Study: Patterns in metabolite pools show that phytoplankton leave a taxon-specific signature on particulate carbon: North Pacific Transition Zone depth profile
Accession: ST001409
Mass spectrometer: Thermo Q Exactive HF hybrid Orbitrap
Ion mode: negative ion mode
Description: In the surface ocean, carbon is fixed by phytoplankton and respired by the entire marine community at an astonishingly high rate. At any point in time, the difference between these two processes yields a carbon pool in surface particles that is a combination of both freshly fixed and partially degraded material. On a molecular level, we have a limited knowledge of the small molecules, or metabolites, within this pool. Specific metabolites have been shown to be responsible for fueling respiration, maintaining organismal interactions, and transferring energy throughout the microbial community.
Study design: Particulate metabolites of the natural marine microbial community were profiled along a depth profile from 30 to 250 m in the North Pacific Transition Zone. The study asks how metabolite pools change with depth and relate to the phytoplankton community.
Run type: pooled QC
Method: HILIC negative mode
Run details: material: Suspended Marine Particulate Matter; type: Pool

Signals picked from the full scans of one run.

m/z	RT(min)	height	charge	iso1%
92.024	15.74	2.9e5	-	-
121.051	15.74	2.7e5	-	-
122.035	15.74	2.5e5	-	-
159.067	15.74	2.4e5	-	-
123.055	15.74	2.3e5	-	-
171.067	15.74	2.2e5	-	-
163.062	15.74	2.1e5	-	-
108.019	15.74	2.1e5	-	-
82.040	15.74	1.8e5	-	-
189.078	15.74	1.4e5	-	-
147.067	15.74	1.3e5	-	-
150.067	15.74	1.3e5	-	-
144.056	15.74	1.3e5	-	-
95.024	15.74	1.2e5	-	-
114.019	15.74	1.1e5	-	-
68.013	15.75	3.3e5	-	-
82.029	15.75	2.8e5	-	-
136.051	15.75	2.8e5	-	-
61.009	15.77	1.5e5	-	-
348.870	15.78	4.3e5	-	-
336.835	15.78	1.2e5	-	-
221.801	15.80	1.9e5	-	-
61.037	15.83	1.5e5	-	-
124.051	15.83	1.5e5	-	-
117.018	15.83	9.9e4	-	-
61.004	15.84	2.5e5	-	-
216.831	15.84	1.5e5	-	-
99.970	15.84	1.0e5	-	-
226.054	15.84	1.0e5	-	-
97.009	15.86	8.8e4	-	-
184.007	15.87	1.1e5	-	-
103.039	15.90	3.5e5	-	-
435.802	15.90	1.5e5	-	-
330.843	15.90	1.1e5	-	-
308.049	15.90	8.8e4	-	-
145.051	15.94	4.9e5	-	-
86.024	15.94	1.9e5	-	-
74.024	15.94	1.6e5	-	-
60.975	15.94	1.5e5	-	-
227.563	15.94	1.3e5	-	-
60.957	15.95	3.0e5	-	-
91.039	15.95	1.0e5	-	-
60.870	15.98	4.4e5	-	-
61.027	16.00	3.3e5	-	-
315.866	16.00	1.1e5	-	-
61.037	16.01	1.2e5	-	-
117.018	16.01	9.0e4	-	-
149.009	16.03	8.7e4	-	-
61.010	16.04	1.9e5	-	-
138.019	16.04	1.6e5	-	-
129.091	16.06	1.7e5	-	-
256.878	16.07	1.4e5	-	-
199.170	16.07	1.1e5	-	-
61.018	16.09	4.5e5	-	-
322.831	16.10	2.5e5	-	-
158.008	16.10	1.4e5	-	-
302.035	16.10	9.6e4	-	-
320.828	16.12	5.4e5	-	-
93.008	16.12	1.3e5	-	-
189.078	16.12	1.2e5	-	-
149.046	16.12	1.1e5	-	-
317.829	16.14	3.7e5	-	-
314.830	16.14	3.3e5	-	-
61.036	16.14	3.1e5	-	-
105.045	16.14	2.8e5	-	-
131.036	16.14	2.4e5	-	-
316.828	16.14	2.3e5	-	-
157.051	16.14	2.1e5	-	-
171.067	16.14	2.0e5	-	-
121.051	16.14	1.6e5	-	-
160.892	16.14	1.6e5	-	-
159.893	16.14	1.5e5	-	-
242.851	16.14	1.4e5	-	-
88.003	16.14	1.2e5	-	-
164.895	16.14	1.1e5	-	-
318.828	16.15	4.2e5	-	-
227.556	16.15	1.9e5	-	-
136.051	16.17	3.1e5	-	-
148.051	16.17	2.9e5	-	-
319.829	16.17	2.4e5	-	-
150.067	16.17	1.9e5	-	-
162.067	16.17	1.6e5	-	-
108.019	16.17	1.4e5	-	-
147.067	16.17	1.4e5	-	-
97.040	16.17	1.2e5	-	-
237.871	16.18	1.9e5	-	-
94.956	16.18	1.6e5	-	-
116.906	16.18	1.5e5	-	-
156.894	16.18	1.4e5	-	-
65.013	16.20	2.8e5	-	-
238.870	16.20	2.5e5	-	-
234.872	16.20	2.2e5	-	-
95.024	16.20	1.7e5	-	-
326.848	16.20	1.0e5	-	-
102.055	16.20	9.8e4	-	-
240.871	16.21	2.3e5	-	-
236.870	16.21	9.6e4	-	-
162.893	16.23	2.8e5	-	-
226.054	16.23	1.2e5	-	-
242.873	16.23	1.2e5	-	-
68.013	16.24	3.0e5	-	-
118.040	16.24	2.1e5	-	-
60.975	16.26	1.5e5	-	-
133.051	16.26	1.5e5	-	-
97.958	16.27	4.3e5	-	-
60.957	16.27	2.9e5	-	-
316.862	16.27	1.2e5	-	-
92.959	16.29	3.3e5	-	-
60.979	16.29	1.9e5	-	-
137.035	16.29	9.3e4	-	-
61.008	16.30	1.7e5	-	-
256.877	16.30	1.6e5	-	-
223.799	16.30	1.2e5	-	-
134.894	16.32	3.2e5	-	-
336.834	16.32	1.6e5	-	-
325.850	16.32	1.2e5	-	-
61.009	16.34	1.7e5	-	-
61.004	16.34	1.6e5	-	-
82.040	16.34	1.6e5	-	-
435.802	16.34	1.2e5	-	-
88.003	16.34	1.1e5	-	-
196.885	16.35	3.6e5	-	-
174.937	16.35	2.2e5	-	-
195.927	16.35	1.3e5	-	-
238.879	16.35	1.0e5	-	-
171.139	16.37	1.5e5	-	-
163.062	16.38	2.2e5	-	-
130.040	16.38	2.1e5	-	-
111.055	16.38	1.2e5	-	-
186.078	16.38	9.8e4	-	-
61.018	16.41	3.4e5	-	-
98.024	16.41	1.3e5	-	-
160.892	16.43	8.4e4	-	-
98.973	16.46	1.8e5	-	-
133.984	16.47	9.0e4	-	-
60.974	16.49	2.0e5	-	-
61.010	16.49	1.9e5	-	-
325.850	16.49	1.0e5	-	-
256.877	16.50	1.5e5	-	-
236.870	16.50	1.4e5	-	-
148.961	16.52	1.2e5	-	-
118.903	16.55	1.3e5	-	-
226.054	16.55	1.1e5	-	-
87.044	16.58	3.5e5	-	-
276.866	16.58	1.6e5	-	-
61.036	16.60	2.7e5	-	-
64.000	16.60	1.3e5	-	-
60.957	16.61	3.6e5	-	-
143.071	16.61	1.1e5	-	-
91.039	16.63	1.2e5	-	-
213.073	16.63	1.2e5	-	-
60.975	16.64	1.9e5	-	-
95.024	16.66	1.6e5	-	-
82.040	16.66	1.5e5	-	-
151.039	16.66	1.0e5	-	-
316.862	16.67	1.1e5	-	-
144.056	16.69	1.3e5	-	-
184.007	16.69	1.1e5	-	-
65.013	16.70	1.6e5	-	-
116.906	16.70	1.4e5	-	-
136.891	16.70	1.2e5	-	-
91.029	16.72	5.2e5	-	-
131.036	16.72	3.5e5	-	-
120.056	16.72	2.9e5	-	-
122.035	16.72	2.3e5	-	-
118.040	16.72	2.3e5	-	-
105.045	16.72	2.1e5	-	-
121.051	16.72	2.1e5	-	-
130.040	16.72	2.1e5	-	-
163.062	16.72	1.9e5	-	-
133.051	16.72	1.8e5	-	-
121.040	16.72	1.4e5	-	-
93.008	16.72	1.3e5	-	-
145.051	16.74	5.1e5	-	-
136.051	16.74	3.0e5	-	-
134.035	16.74	2.7e5	-	-
123.055	16.74	2.0e5	-	-
159.067	16.74	1.8e5	-	-
110.035	16.74	1.1e5	-	-
100.039	16.74	8.1e4	-	-
101.035	16.75	1.5e5	-	-
133.984	16.75	7.8e4	-	-
154.906	16.77	8.5e4	-	-
99.969	16.77	8.2e4	-	-
78.918	16.78	2.9e5	-	-
94.956	16.78	1.5e5	-	-
238.879	16.78	7.6e4	-	-
252.922	16.80	1.0e5	-	-
117.928	16.81	1.9e5	-	-
60.979	16.81	1.8e5	-	-
82.029	16.83	4.2e5	-	-
145.051	16.83	3.3e5	-	-
74.024	16.83	2.6e5	-	-
138.937	16.83	1.9e5	-	-
61.998	16.83	1.9e5	-	-
64.000	16.84	1.2e5	-	-
283.265	16.86	2.3e5	-	-
61.018	16.87	5.3e5	-	-
171.067	16.87	1.8e5	-	-
150.067	16.87	1.6e5	-	-
159.067	16.87	1.4e5	-	-
88.003	16.87	1.3e5	-	-
226.054	16.87	1.1e5	-	-
60.870	16.90	5.0e5	-	-
99.925	16.90	2.6e5	-	-
143.915	16.90	2.2e5	-	-
61.010	16.90	2.0e5	-	-
171.139	16.90	1.4e5	-	-
134.981	16.90	1.1e5	-	-
256.877	16.92	1.3e5	-	-
165.040	16.92	6.9e4	-	-
60.974	16.94	1.9e5	-	-
132.056	16.97	5.3e5	-	-
131.035	16.97	1.7e5	-	-
157.051	16.97	1.5e5	-	-
93.008	16.97	1.4e5	-	-
148.961	16.97	1.4e5	-	-
147.067	16.97	1.0e5	-	-
107.043	16.97	9.6e4	-	-
61.004	16.98	1.9e5	-	-
184.007	17.01	9.6e4	-	-
68.013	17.04	3.7e5	-	-
81.045	17.04	1.9e5	-	-
227.554	17.06	1.9e5	-	-
140.965	17.06	8.8e4	-	-
61.003	17.07	3.6e5	-	-
150.067	17.07	2.2e5	-	-
95.024	17.07	2.0e5	-	-
125.035	17.07	1.9e5	-	-
82.040	17.07	1.9e5	-	-
98.024	17.07	1.6e5	-	-
226.054	17.07	1.4e5	-	-
143.071	17.07	9.7e4	-	-
118.040	17.09	1.6e5	-	-
302.034	17.09	9.2e4	-	-
61.027	17.11	3.6e5	-	-
61.036	17.11	2.9e5	-	-
60.957	17.12	2.9e5	-	-
157.051	17.12	1.6e5	-	-
194.931	17.14	2.3e5	-	-
133.984	17.14	1.3e5	-	-
148.051	17.15	2.8e5	-	-
130.040	17.15	1.8e5	-	-
147.067	17.15	1.3e5	-	-
223.798	17.17	2.3e5	-	-
101.035	17.17	1.3e5	-	-
252.921	17.17	1.2e5	-	-
184.007	17.17	9.2e4	-	-
65.013	17.18	3.3e5	-	-
123.055	17.18	2.3e5	-	-
124.051	17.18	2.3e5	-	-
131.036	17.18	2.2e5	-	-
133.051	17.18	2.2e5	-	-
159.067	17.18	2.1e5	-	-
121.051	17.18	2.0e5	-	-
110.035	17.18	1.9e5	-	-
175.062	17.18	1.3e5	-	-
196.928	17.20	9.8e4	-	-
216.830	17.21	1.6e5	-	-
348.870	17.23	3.8e5	-	-
80.916	17.23	3.3e5	-	-
225.796	17.23	1.3e5	-	-
140.965	17.23	1.0e5	-	-
117.018	17.26	9.5e4	-	-
132.867	17.27	3.6e5	-	-
88.003	17.29	1.1e5	-	-
171.138	17.31	1.3e5	-	-
138.019	17.31	1.0e5	-	-
213.073	17.32	8.9e4	-	-
107.049	17.32	8.7e4	-	-
132.984	17.34	4.5e5	-	-
134.864	17.34	1.8e5	-	-
283.265	17.34	1.7e5	-	-
350.867	17.34	1.0e5	-	-
103.998	17.34	9.5e4	-	-
221.801	17.35	1.6e5	-	-
145.051	17.38	4.0e5	-	-
131.036	17.38	3.1e5	-	-
122.035	17.38	2.9e5	-	-
134.035	17.38	2.8e5	-	-
118.040	17.38	2.5e5	-	-
124.051	17.38	1.4e5	-	-
214.833	17.40	4.1e5	-	-
60.974	17.40	2.0e5	-	-
199.170	17.40	1.1e5	-	-
227.554	17.41	2.0e5	-	-
61.009	17.41	1.5e5	-	-
107.933	17.41	8.6e4	-	-
152.917	17.43	1.5e5	-	-
140.965	17.43	1.2e5	-	-
190.975	17.44	1.6e5	-	-
60.978	17.48	1.8e5	-	-
128.034	17.48	9.9e4	-	-
60.975	17.49	2.3e5	-	-
61.027	17.51	3.3e5	-	-
122.035	17.51	1.9e5	-	-
98.973	17.51	1.3e5	-	-
81.045	17.52	1.4e5	-	-
158.008	17.52	1.2e5	-	-
124.051	17.52	1.1e5	-	-
85.028	17.52	9.9e4	-	-
216.831	17.54	1.3e5	-	-
91.039	17.54	1.0e5	-	-
121.051	17.55	2.1e5	-	-
60.974	17.55	1.8e5	-	-
61.002	17.61	5.0e5	-	-
157.015	17.61	1.6e5	-	-
138.019	17.63	1.4e5	-	-
227.558	17.64	2.1e5	-	-
186.078	17.66	1.3e5	-	-
158.008	17.66	1.1e5	-	-
131.082	17.68	1.7e5	-	-
135.944	17.69	5.3e5	-	-
60.974	17.71	1.9e5	-	-
94.956	17.71	9.9e4	-	-
103.998	17.71	7.5e4	-	-
199.170	17.75	1.1e5	-	-
100.925	17.77	8.8e4	-	-
176.932	17.78	1.5e5	-	-
112.998	17.78	8.0e4	-	-
209.009	17.80	5.1e5	-	-
136.891	17.80	2.4e5	-	-
60.980	17.80	1.9e5	-	-
88.003	17.80	8.5e4	-	-
61.010	17.81	1.7e5	-	-
144.915	17.81	9.3e4	-	-
118.926	17.83	1.6e5	-	-
132.056	17.85	5.2e5	-	-
148.051	17.85	3.2e5	-	-
194.906	17.85	2.3e5	-	-
81.045	17.85	2.2e5	-	-
165.019	17.85	1.8e5	-	-
157.051	17.85	1.8e5	-	-
133.051	17.85	1.7e5	-	-
124.051	17.85	1.3e5	-	-
302.033	17.85	1.1e5	-	-
60.957	17.86	3.4e5	-	-
68.013	17.86	3.4e5	-	-
82.040	17.86	2.0e5	-	-
110.035	17.86	1.8e5	-	-
159.067	17.86	1.4e5	-	-
61.008	17.91	1.4e5	-	-
152.917	17.91	9.6e4	-	-
61.027	17.95	3.2e5	-	-
118.903	17.95	1.2e5	-	-
74.024	17.97	1.8e5	-	-
210.908	17.97	9.6e4	-	-
61.036	17.99	3.2e5	-	-
118.040	17.99	1.8e5	-	-
60.978	18.00	1.5e5	-	-
94.956	18.02	9.5e4	-	-
116.906	18.03	1.3e5	-	-
133.051	18.05	2.0e5	-	-
226.054	18.05	1.4e5	-	-
60.976	18.05	1.3e5	-	-
137.035	18.05	9.6e4	-	-
92.024	18.06	4.0e5	-	-
163.062	18.06	3.2e5	-	-
65.013	18.06	3.1e5	-	-
122.035	18.06	2.8e5	-	-
134.035	18.06	2.7e5	-	-
107.024	18.06	2.1e5	-	-
98.024	18.06	1.9e5	-	-
95.024	18.06	1.9e5	-	-
121.040	18.06	1.0e5	-	-
102.988	18.08	3.0e5	-	-
227.557	18.08	2.2e5	-	-
112.936	18.08	1.9e5	-	-
61.005	18.08	1.7e5	-	-
339.905	18.10	3.8e5	-	-
111.055	18.10	1.3e5	-	-
111.019	18.10	8.4e4	-	-
112.998	18.11	9.7e4	-	-
61.036	18.13	3.3e5	-	-
60.968	18.16	2.5e5	-	-
101.035	18.16	1.8e5	-	-
216.897	18.16	9.6e4	-	-
223.798	18.16	9.1e4	-	-
252.921	18.20	1.4e5	-	-
172.976	18.20	1.0e5	-	-
61.009	18.23	2.5e5	-	-
140.965	18.23	1.2e5	-	-
143.071	18.23	1.1e5	-	-
61.018	18.25	4.4e5	-	-
199.170	18.25	9.9e4	-	-
192.972	18.28	1.1e5	-	-
98.973	18.28	9.8e4	-	-
128.035	18.28	8.3e4	-	-
60.979	18.30	2.3e5	-	-
121.051	18.30	2.2e5	-	-
130.040	18.30	1.9e5	-	-
133.051	18.30	1.5e5	-	-
88.003	18.31	1.2e5	-	-
118.903	18.33	1.2e5	-	-
158.008	18.34	8.8e4	-	-
60.974	18.36	1.8e5	-	-
61.027	18.37	3.6e5	-	-
60.980	18.37	2.3e5	-	-
61.998	18.40	2.0e5	-	-
116.906	18.40	1.1e5	-	-
